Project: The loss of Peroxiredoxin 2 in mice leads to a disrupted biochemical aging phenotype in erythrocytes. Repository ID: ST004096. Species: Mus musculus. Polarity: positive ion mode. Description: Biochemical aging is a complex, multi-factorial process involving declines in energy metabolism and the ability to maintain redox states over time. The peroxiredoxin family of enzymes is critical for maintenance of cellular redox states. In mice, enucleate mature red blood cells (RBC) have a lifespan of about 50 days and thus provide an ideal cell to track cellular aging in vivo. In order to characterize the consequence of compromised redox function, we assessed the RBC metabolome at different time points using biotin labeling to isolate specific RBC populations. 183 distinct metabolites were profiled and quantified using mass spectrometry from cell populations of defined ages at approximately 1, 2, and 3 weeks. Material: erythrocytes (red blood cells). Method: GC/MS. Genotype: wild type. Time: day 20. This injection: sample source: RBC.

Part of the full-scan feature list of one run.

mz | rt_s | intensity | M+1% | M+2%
131.1 | 902 | 8.4e4 | - | -
299.4 | 902 | 6.4e4 | - | -
219.2 | 902 | 8.9e4 | - | -
251.1 | 902 | 9.4e4 | - | -
91.1 | 902 | 6.6e4 | - | -
203.3 | 902 | 6.6e4 | - | -
415.1 | 903 | 1.1e5 | - | -
355.9 | 903 | 7.1e4 | - | -
313.2 | 903 | 6.0e4 | - | -
149.1 | 903 | 1.2e5 | - | -
339.2 | 903 | 1.0e5 | - | -
431.2 | 903 | 8.6e4 | - | -
132.2 | 903 | 7.7e4 | - | -
97.0 | 903 | 8.1e4 | - | -
269.3 | 903 | 7.1e4 | - | -
165.1 | 904 | 6.0e4 | - | -
325.7 | 904 | 7.0e4 | - | -
250.3 | 904 | 6.3e4 | - | -
255.2 | 904 | 6.2e4 | - | -
324.6 | 904 | 9.5e4 | - | -
399.0 | 904 | 8.6e4 | - | -
323.6 | 904 | 7.1e4 | - | -
210.1 | 904 | 8.8e4 | - | -
130.6 | 905 | 6.8e4 | - | -
70.1 | 905 | 6.5e4 | - | -
175.1 | 905 | 6.3e4 | - | -
198.2 | 905 | 5.9e4 | - | -
428.4 | 905 | 6.7e4 | - | -
416.1 | 905 | 6.3e4 | - | -
205.3 | 905 | 2.3e5 | - | -
280.2 | 905 | 1.2e5 | - | -
190.2 | 905 | 1.1e5 | - | -
356.1 | 905 | 9.6e4 | - | -
266.0 | 905 | 8.8e4 | - | -
121.2 | 905 | 6.5e4 | - | -
105.0 | 905 | 5.9e4 | - | -
253.1 | 906 | 9.9e4 | - | -
134.3 | 906 | 6.3e4 | - | -
299.1 | 906 | 6.2e4 | - | -
248.7 | 906 | 1.0e5 | - | -
117.1 | 906 | 9.5e4 | - | -
131.1 | 906 | 9.1e4 | - | -
179.2 | 906 | 6.7e4 | - | -
69.1 | 906 | 6.4e4 | - | -
430.2 | 906 | 1.0e5 | - | -
295.1 | 906 | 7.2e4 | - | -
196.6 | 907 | 6.8e4 | - | -
267.1 | 907 | 2.4e5 | - | -
415.6 | 907 | 6.4e4 | - | -
220.7 | 907 | 1.1e5 | - | -
71.8 | 907 | 9.8e4 | - | -
284.2 | 907 | 8.7e4 | - | -
129.2 | 908 | 8.7e4 | - | -
326.1 | 908 | 9.5e4 | - | -
145.8 | 908 | 8.0e4 | - | -
162.0 | 908 | 7.0e4 | - | -
280.4 | 908 | 1.7e5 | - | -
339.1 | 908 | 6.8e4 | - | -
162.7 | 908 | 6.2e4 | - | -
132.2 | 909 | 9.5e4 | - | -
315.1 | 909 | 6.5e4 | - | -
429.3 | 909 | 2.0e5 | - | -
265.1 | 909 | 1.7e5 | - | -
204.8 | 909 | 1.1e5 | - | -
253.2 | 909 | 8.8e4 | - | -
340.0 | 909 | 9.6e4 | - | -
114.9 | 909 | 9.0e4 | - | -
134.0 | 909 | 7.6e4 | - | -
135.4 | 909 | 6.4e4 | - | -
402.2 | 909 | 6.3e4 | - | -
357.1 | 909 | 8.3e4 | - | -
223.2 | 909 | 7.3e4 | - | -
250.3 | 910 | 9.5e4 | - | -
81.3 | 910 | 7.6e4 | - | -
190.3 | 910 | 1.2e5 | - | -
204.3 | 910 | 9.1e4 | - | -
97.0 | 910 | 8.3e4 | - | -
176.4 | 910 | 7.3e4 | - | -
89.0 | 910 | 6.2e4 | - | -
205.2 | 911 | 2.2e5 | - | -
195.1 | 911 | 8.6e4 | - | -
265.4 | 911 | 7.6e4 | - | -
210.2 | 911 | 6.7e4 | - | -
70.2 | 911 | 6.1e4 | - | -
417.0 | 911 | 7.0e4 | - | -
324.4 | 911 | 6.1e4 | - | -
280.5 | 912 | 1.6e5 | - | -
116.7 | 912 | 6.7e4 | - | -
428.2 | 912 | 7.3e4 | - | -
144.9 | 912 | 6.8e4 | - | -
87.1 | 912 | 6.2e4 | - | -
327.8 | 913 | 9.6e4 | - | -
81.2 | 913 | 6.0e4 | - | -
329.3 | 913 | 5.9e4 | - | -
161.0 | 913 | 7.1e4 | - | -
163.1 | 914 | 7.4e4 | - | -
115.0 | 914 | 6.2e4 | - | -
249.1 | 914 | 1.1e5 | - | -
72.2 | 914 | 2.1e5 | - | -
197.2 | 914 | 1.0e5 | - | -
344.0 | 914 | 6.6e4 | - | -
250.4 | 915 | 7.2e4 | - | -
295.0 | 915 | 6.9e4 | - | -
203.9 | 915 | 7.9e4 | - | -
239.0 | 915 | 6.6e4 | - | -
279.1 | 915 | 6.5e4 | - | -
284.2 | 915 | 6.5e4 | - | -
222.2 | 915 | 6.4e4 | - | -
266.0 | 915 | 6.4e4 | - | -
340.5 | 915 | 2.5e5 | - | -
278.7 | 915 | 8.7e4 | - | -
103.1 | 915 | 7.6e4 | - | -
131.1 | 915 | 6.8e4 | - | -
415.1 | 916 | 1.3e5 | - | -
354.7 | 916 | 1.0e5 | - | -
268.2 | 916 | 1.0e5 | - | -
55.1 | 916 | 8.6e4 | - | -
269.1 | 916 | 6.8e4 | - | -
189.0 | 916 | 6.9e4 | - | -
164.8 | 916 | 6.1e4 | - | -
279.7 | 916 | 1.1e5 | - | -
97.3 | 916 | 6.0e4 | - | -
252.3 | 916 | 6.0e4 | - | -
204.5 | 916 | 6.8e4 | - | -
210.0 | 916 | 6.5e4 | - | -
121.2 | 916 | 6.2e4 | - | -
399.2 | 917 | 6.9e4 | - | -
401.3 | 917 | 7.9e4 | - | -
489.1 | 917 | 6.0e4 | - | -
179.3 | 917 | 7.3e4 | - | -
203.3 | 917 | 6.8e4 | - | -
69.2 | 917 | 6.7e4 | - | -
295.4 | 917 | 6.0e4 | - | -
145.4 | 918 | 6.9e4 | - | -
190.2 | 918 | 6.8e4 | - | -
197.0 | 918 | 9.1e4 | - | -
429.1 | 918 | 2.4e5 | - | -
132.6 | 918 | 1.0e5 | - | -
71.2 | 918 | 9.1e4 | - | -
91.0 | 918 | 5.9e4 | - | -
253.1 | 919 | 7.7e4 | - | -
326.2 | 919 | 1.2e5 | - | -
269.2 | 919 | 9.7e4 | - | -
328.1 | 919 | 1.2e5 | - | -
210.1 | 919 | 1.1e5 | - | -
401.3 | 919 | 6.6e4 | 31 | -
131.1 | 919 | 6.6e4 | - | -
149.1 | 920 | 1.3e5 | - | -
431.1 | 920 | 6.5e4 | - | -
132.1 | 920 | 6.4e4 | - | -
87.1 | 920 | 7.4e4 | - | -
146.1 | 920 | 6.9e4 | - | -
57.1 | 920 | 6.1e4 | - | -
189.0 | 920 | 8.3e4 | - | -
253.1 | 920 | 1.2e5 | - | -
344.2 | 920 | 7.4e4 | - | -
179.1 | 920 | 7.1e4 | - | -
144.8 | 921 | 6.7e4 | - | -
222.2 | 921 | 9.2e4 | - | -
356.4 | 921 | 7.2e4 | - | -
78.2 | 921 | 6.6e4 | - | -
428.6 | 922 | 1.1e5 | - | -
219.1 | 922 | 7.3e4 | - | -
284.2 | 922 | 6.7e4 | - | -
235.1 | 922 | 6.1e4 | - | -
238.8 | 922 | 6.1e4 | - | -
325.0 | 922 | 2.1e5 | - | -
175.8 | 922 | 7.8e4 | - | -
279.4 | 922 | 7.6e4 | - | -
132.0 | 922 | 6.9e4 | - | -
400.8 | 922 | 6.1e4 | - | -
134.6 | 923 | 9.4e4 | - | -
223.1 | 923 | 7.6e4 | - | -
327.5 | 923 | 7.2e4 | - | -
252.0 | 923 | 5.9e4 | - | -
489.3 | 923 | 6.0e4 | - | -
268.0 | 924 | 8.8e4 | - | -
340.3 | 924 | 1.2e5 | - | -
95.6 | 924 | 1.1e5 | - | -
221.3 | 924 | 1.1e5 | - | -
356.1 | 924 | 7.5e4 | - | -
502.9 | 924 | 6.2e4 | 16 | -
280.4 | 925 | 2.2e5 | - | -
249.1 | 925 | 1.1e5 | - | -
145.3 | 925 | 1.1e5 | - | -
299.1 | 925 | 7.9e4 | - | -
194.1 | 925 | 6.9e4 | - | -
189.0 | 925 | 6.0e4 | - | -
342.1 | 925 | 2.2e5 | - | -
204.2 | 925 | 7.7e4 | - | -
164.9 | 925 | 7.3e4 | - | -
313.0 | 925 | 7.3e4 | - | -
78.1 | 925 | 6.7e4 | - | -
315.2 | 925 | 6.4e4 | - | -
196.0 | 925 | 6.0e4 | - | -
264.9 | 926 | 9.3e4 | - | -
177.2 | 926 | 1.1e5 | - | -
280.1 | 926 | 8.6e4 | - | -
146.2 | 926 | 8.2e4 | - | -
117.1 | 926 | 9.0e4 | - | -
77.1 | 926 | 6.2e4 | - | -
279.2 | 926 | 6.1e4 | - | -
205.5 | 926 | 1.4e5 | - | -
57.2 | 926 | 6.0e4 | - | -
325.7 | 927 | 9.3e4 | - | -
211.1 | 927 | 7.3e4 | - | -
219.1 | 927 | 8.6e4 | - | -
220.7 | 927 | 7.2e4 | - | -
431.1 | 927 | 7.0e4 | - | -
192.1 | 927 | 1.5e5 | - | -
251.1 | 927 | 9.6e4 | - | -
196.5 | 927 | 9.4e4 | - | -
147.9 | 928 | 9.8e4 | - | -
55.2 | 928 | 8.6e4 | - | -
357.0 | 928 | 7.3e4 | - | -
67.0 | 928 | 7.1e4 | - | -
295.0 | 928 | 8.8e4 | - | -
197.1 | 928 | 7.5e4 | - | -
414.6 | 928 | 7.3e4 | - | -
237.1 | 928 | 7.0e4 | - | -
326.1 | 929 | 1.2e5 | - | -
248.9 | 929 | 8.8e4 | - | -
129.2 | 929 | 6.6e4 | - | -
134.5 | 929 | 1.1e5 | - | -
239.1 | 929 | 7.0e4 | - | -
219.2 | 929 | 6.1e4 | - | -
415.3 | 929 | 6.1e4 | - | -
268.1 | 929 | 9.0e4 | - | -
429.8 | 929 | 7.8e4 | - | -
195.1 | 930 | 1.1e5 | - | -
344.1 | 930 | 9.3e4 | - | -
189.1 | 930 | 6.9e4 | - | -
339.2 | 930 | 8.4e4 | - | -
72.3 | 930 | 2.4e5 | - | -
280.2 | 930 | 1.3e5 | - | -
355.4 | 930 | 1.3e5 | 25 | -
250.0 | 930 | 6.8e4 | - | -
357.3 | 930 | 7.9e4 | - | -
194.3 | 930 | 7.4e4 | - | -
190.3 | 931 | 8.5e4 | - | -
179.1 | 931 | 8.4e4 | - | -
278.3 | 931 | 6.2e4 | - | -
204.3 | 931 | 5.9e4 | - | -
324.5 | 931 | 9.1e4 | - | -
356.0 | 931 | 7.5e4 | - | -
269.1 | 931 | 6.2e4 | - | -
71.9 | 932 | 1.0e5 | - | -
116.9 | 932 | 9.3e4 | - | -
401.2 | 932 | 8.5e4 | - | -
149.3 | 932 | 6.9e4 | - | -
254.1 | 932 | 6.5e4 | - | -
134.0 | 932 | 8.9e4 | - | -
205.1 | 932 | 2.0e5 | - | -
253.1 | 932 | 8.7e4 | - | -
219.3 | 932 | 6.7e4 | - | -
132.7 | 933 | 1.5e5 | - | -
145.6 | 933 | 6.3e4 | - | -
165.0 | 933 | 6.0e4 | - | -
325.1 | 933 | 1.9e5 | - | -
179.1 | 933 | 8.6e4 | - | -
357.2 | 933 | 7.1e4 | - | -
399.1 | 933 | 6.3e4 | - | -
76.3 | 933 | 6.3e4 | - | -
195.2 | 933 | 6.7e4 | - | -
430.9 | 934 | 7.3e4 | - | -
239.1 | 934 | 6.5e4 | - | -
279.5 | 934 | 6.2e4 | - | -
69.1 | 934 | 7.1e4 | - | -
105.0 | 934 | 6.6e4 | - | -
324.6 | 935 | 1.3e5 | - | -
115.0 | 935 | 1.0e5 | - | -
190.6 | 935 | 1.8e5 | - | -
414.6 | 935 | 6.0e4 | - | -
220.2 | 935 | 5.9e4 | - | -
430.1 | 935 | 1.1e5 | - | -
222.2 | 935 | 6.2e4 | - | -
95.5 | 935 | 1.0e5 | - | -
284.0 | 935 | 6.7e4 | - | -
146.2 | 936 | 8.4e4 | - | -
399.2 | 936 | 8.2e4 | - | -
327.2 | 936 | 1.5e5 | - | -
415.0 | 936 | 1.2e5 | - | -
251.1 | 936 | 9.5e4 | - | -
203.7 | 936 | 6.2e4 | - | -
249.1 | 936 | 9.7e4 | - | -
431.2 | 936 | 8.4e4 | - | -
279.0 | 936 | 6.3e4 | - | -
264.2 | 936 | 6.3e4 | - | -
145.3 | 937 | 9.4e4 | - | -
205.7 | 937 | 2.2e5 | - | -
176.5 | 937 | 9.2e4 | - | -
279.4 | 937 | 1.0e5 | - | -
197.1 | 937 | 8.4e4 | - | -
149.1 | 937 | 1.1e5 | - | -
355.9 | 938 | 8.7e4 | - | -
339.6 | 938 | 8.2e4 | - | -
293.2 | 938 | 6.0e4 | - | -
221.2 | 939 | 2.0e5 | - | -
204.2 | 939 | 7.3e4 | - | -
222.9 | 939 | 8.9e4 | - | -
415.4 | 939 | 6.9e4 | - | -
135.2 | 940 | 1.3e5 | - | -
431.2 | 940 | 7.0e4 | - | -
177.0 | 940 | 1.1e5 | - | -
416.1 | 940 | 8.2e4 | - | -
91.1 | 940 | 8.1e4 | - | -
239.2 | 940 | 7.2e4 | - | -
77.0 | 940 | 6.0e4 | - | -
428.2 | 940 | 6.8e4 | - | -
342.9 | 941 | 1.3e5 | - | -
103.0 | 941 | 8.6e4 | - | -
181.0 | 941 | 6.8e4 | - | -
220.8 | 941 | 1.2e5 | - | -
340.1 | 941 | 1.1e5 | - | -
210.3 | 941 | 7.1e4 | - | -
223.2 | 941 | 7.0e4 | - | -
279.3 | 941 | 7.7e4 | - | -
190.1 | 941 | 1.1e5 | - | -
57.2 | 941 | 7.2e4 | - | -
189.2 | 942 | 6.9e4 | - | -
87.1 | 942 | 6.0e4 | - | -
280.0 | 942 | 1.8e5 | - | -
210.1 | 942 | 8.6e4 | - | -
119.1 | 942 | 1.2e5 | - | -
223.0 | 942 | 6.7e4 | - | -
132.2 | 942 | 7.6e4 | - | -
220.1 | 943 | 6.5e4 | - | -
115.3 | 943 | 6.0e4 | - | -
165.1 | 943 | 6.9e4 | - | -
121.1 | 943 | 6.5e4 | - | -
131.1 | 943 | 1.0e5 | - | -
195.2 | 943 | 8.1e4 | - | -
95.2 | 943 | 7.4e4 | - | -
279.6 | 943 | 6.0e4 | - | -
284.4 | 943 | 8.3e4 | - | -
311.3 | 943 | 7.2e4 | - | -
340.1 | 944 | 1.2e5 | - | -
194.2 | 944 | 9.2e4 | - | -
326.1 | 944 | 1.0e5 | - | -
339.5 | 944 | 1.0e5 | - | -
203.2 | 944 | 6.7e4 | - | -
237.1 | 944 | 6.0e4 | - | -
177.1 | 944 | 1.2e5 | - | -
328.0 | 944 | 1.1e5 | - | -
266.6 | 944 | 1.0e5 | - | -
279.1 | 944 | 8.9e4 | - | -
313.3 | 944 | 6.7e4 | 35 | -
315.1 | 944 | 6.1e4 | - | -
72.0 | 945 | 1.4e5 | - | -
96.9 | 945 | 1.2e5 | - | -
149.1 | 945 | 1.1e5 | - | -
219.1 | 945 | 1.0e5 | - | -
204.5 | 945 | 9.9e4 | - | -
179.1 | 945 | 6.6e4 | - | -
146.0 | 945 | 9.6e4 | - | -
97.2 | 945 | 7.0e4 | - | -
430.3 | 945 | 6.0e4 | - | -
115.1 | 945 | 7.0e4 | - | -
129.1 | 945 | 6.4e4 | - | -
295.2 | 945 | 6.1e4 | - | -
144.6 | 945 | 6.0e4 | - | -
117.1 | 945 | 7.5e4 | - | -
71.2 | 946 | 7.2e4 | - | -
176.0 | 946 | 6.2e4 | - | -
132.7 | 946 | 1.8e5 | - | -
178.1 | 946 | 7.7e4 | - | -
313.0 | 946 | 8.6e4 | - | -
489.2 | 946 | 6.4e4 | 38 | -
356.1 | 947 | 9.6e4 | - | -
295.2 | 947 | 6.9e4 | - | -
265.1 | 947 | 1.6e5 | - | -
415.1 | 947 | 1.1e5 | - | -
203.8 | 947 | 7.4e4 | - | -
96.1 | 947 | 2.5e5 | - | -
189.0 | 947 | 9.3e4 | - | -
284.0 | 947 | 7.5e4 | - | -
149.4 | 948 | 7.5e4 | - | -
357.1 | 948 | 7.3e4 | - | -
326.6 | 948 | 1.1e5 | - | -
325.6 | 948 | 6.5e4 | - | -
210.2 | 949 | 9.2e4 | - | -
71.9 | 949 | 9.2e4 | - | -
78.1 | 949 | 6.2e4 | - | -
177.1 | 949 | 1.2e5 | - | -
134.0 | 949 | 9.9e4 | - | -
146.1 | 949 | 8.6e4 | - | -
415.1 | 949 | 1.2e5 | - | -
266.0 | 950 | 9.0e4 | - | -
239.2 | 950 | 6.1e4 | - | -
279.2 | 950 | 9.0e4 | - | -
57.2 | 950 | 7.0e4 | - | -
312.3 | 950 | 6.0e4 | - | -
280.3 | 950 | 1.6e5 | - | -
145.2 | 950 | 7.3e4 | - | -
203.4 | 950 | 7.2e4 | - | -
95.1 | 950 | 6.0e4 | - | -
192.1 | 951 | 1.6e5 | - | -
71.3 | 951 | 9.8e4 | - | -
204.3 | 951 | 9.7e4 | - | -
340.1 | 951 | 8.4e4 | - | -
